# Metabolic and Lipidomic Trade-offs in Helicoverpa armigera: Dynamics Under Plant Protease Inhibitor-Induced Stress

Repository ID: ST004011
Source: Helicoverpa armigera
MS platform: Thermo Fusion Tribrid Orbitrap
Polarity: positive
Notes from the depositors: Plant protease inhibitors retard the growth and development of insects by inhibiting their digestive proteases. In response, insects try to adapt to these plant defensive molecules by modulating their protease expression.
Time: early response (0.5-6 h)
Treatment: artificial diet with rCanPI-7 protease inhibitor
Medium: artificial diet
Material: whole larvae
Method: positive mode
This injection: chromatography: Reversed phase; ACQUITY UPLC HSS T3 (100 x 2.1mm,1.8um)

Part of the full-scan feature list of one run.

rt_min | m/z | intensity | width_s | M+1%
2.72 | 330.323 | 5.8e5 | 12 | -
2.72 | 522.253 | 3.6e5 | 23 | 26
2.72 | 546.276 | 2.2e5 | 32 | -
2.72 | 330.320 | 2.2e5 | 18 | -
2.72 | 590.241 | 1.7e5 | 23 | -
2.72 | 634.448 | 8.8e4 | 14 | -
2.72 | 568.259 | 8.8e4 | 11 | -
2.72 | 1029.608 | 8.7e4 | 14 | -
2.72 | 816.621 | 8.3e4 | 11 | -
2.72 | 600.276 | 5.8e4 | 20 | -
2.72 | 504.304 | 5.4e4 | 21 | -
2.75 | 395.274 | 9.1e5 | 16 | 22
2.75 | 330.325 | 3.5e5 | 14 | -
2.75 | 411.248 | 2.7e5 | 14 | 16
2.75 | 307.225 | 2.5e5 | 20 | 33
2.75 | 590.423 | 1.3e5 | 12 | -
2.75 | 397.303 | 1.3e5 | 16 | 37
2.75 | 412.339 | 8.1e4 | 16 | -
2.75 | 502.279 | 7.8e4 | 11 | -
2.75 | 332.121 | 7.4e4 | 7 | -
2.75 | 560.300 | 7.1e4 | 21 | -
2.75 | 328.562 | 6.2e4 | 9 | -
2.75 | 318.298 | 4.6e4 | 23 | -
2.75 | 397.290 | 4.0e4 | 9 | -
2.77 | 1058.645 | 2.8e5 | 11 | 58
2.77 | 352.316 | 1.8e5 | 20 | -
2.77 | 678.292 | 1.0e5 | 18 | -
2.77 | 425.212 | 8.9e4 | 9 | -
2.77 | 322.272 | 4.7e4 | 11 | -
2.77 | 418.350 | 4.2e4 | 12 | -
2.77 | 330.356 | 4.2e4 | 11 | -
2.77 | 329.207 | 4.1e4 | 12 | -
2.80 | 539.316 | 8.6e5 | 12 | 29
2.80 | 532.352 | 6.5e5 | 21 | 37
2.80 | 546.352 | 6.0e5 | 23 | -
2.80 | 534.361 | 3.7e5 | 14 | 31
2.80 | 509.276 | 3.0e5 | 16 | 34
2.80 | 860.534 | 2.6e5 | 12 | 37
2.80 | 531.331 | 2.3e5 | 16 | 27
2.80 | 555.289 | 1.9e5 | 12 | -
2.80 | 530.317 | 1.3e5 | 25 | -
2.80 | 546.397 | 1.3e5 | 14 | 27
2.80 | 568.333 | 1.2e5 | 16 | 38
2.80 | 621.297 | 7.3e4 | 16 | -
2.80 | 647.445 | 6.4e4 | 28 | -
2.80 | 525.250 | 5.9e4 | 14 | -
2.80 | 517.335 | 4.8e4 | 9 | -
2.80 | 746.279 | 4.5e4 | 21 | -
2.80 | 281.245 | 4.4e4 | 27 | -
2.83 | 506.417 | 2.2e5 | 11 | 35
2.83 | 302.303 | 2.0e5 | 20 | 20
2.83 | 319.222 | 1.3e5 | 11 | -
2.83 | 518.338 | 8.8e4 | 29 | -
2.83 | 499.323 | 8.6e4 | 14 | -
2.83 | 316.282 | 7.5e4 | 18 | -
2.83 | 261.219 | 4.8e4 | 20 | -
2.83 | 591.244 | 4.6e4 | 16 | -
2.86 | 353.264 | 5.2e5 | 11 | 24
2.86 | 297.240 | 4.4e5 | 20 | 22
2.86 | 341.204 | 1.7e5 | 16 | 24
2.86 | 326.376 | 1.5e5 | 14 | 24
2.86 | 293.245 | 7.8e4 | 12 | -
2.86 | 467.298 | 7.6e4 | 34 | -
2.86 | 409.191 | 6.8e4 | 14 | -
2.89 | 300.324 | 4.1e5 | 14 | 21
2.89 | 272.256 | 1.2e5 | 11 | -
2.89 | 502.370 | 9.2e4 | 16 | -
2.89 | 805.638 | 6.6e4 | 12 | -
2.89 | 649.461 | 5.7e4 | 18 | -
2.89 | 599.376 | 5.1e4 | 25 | -
2.89 | 369.238 | 4.9e4 | 12 | -
2.89 | 477.178 | 4.5e4 | 12 | -
2.92 | 496.312 | 7.2e5 | 11 | 27
2.92 | 328.282 | 5.8e5 | 12 | 24
2.92 | 279.230 | 5.7e5 | 20 | 20
2.92 | 836.534 | 4.2e5 | 11 | 41
2.92 | 496.364 | 2.2e5 | 11 | -
2.92 | 496.305 | 1.9e5 | 12 | -
2.92 | 1017.583 | 1.6e5 | 12 | 57
2.92 | 825.664 | 1.6e5 | 12 | 34
2.92 | 534.351 | 1.5e5 | 12 | 34
2.92 | 1004.605 | 6.9e4 | 7 | -
2.92 | 648.276 | 6.5e4 | 16 | -
2.92 | 789.983 | 6.0e4 | 11 | 110
2.92 | 638.459 | 5.9e4 | 27 | -
2.92 | 1105.634 | 5.2e4 | 11 | -
2.92 | 322.293 | 4.3e4 | 27 | -
2.92 | 312.163 | 4.2e4 | 21 | -
2.95 | 991.666 | 6.8e5 | 9 | 52
2.95 | 1037.648 | 5.7e5 | 12 | 54
2.95 | 400.376 | 5.4e5 | 27 | 30
2.95 | 478.326 | 4.3e5 | 14 | 30
2.95 | 374.256 | 3.6e5 | 16 | 28
2.95 | 973.619 | 3.4e5 | 12 | 54
2.95 | 781.638 | 2.6e5 | 11 | 47
2.95 | 327.335 | 2.2e5 | 14 | 21
2.95 | 777.983 | 2.2e5 | 9 | 60
2.95 | 313.271 | 2.0e5 | 18 | 22
2.95 | 995.601 | 1.7e5 | 11 | 66
2.95 | 1034.645 | 1.0e5 | 12 | 65
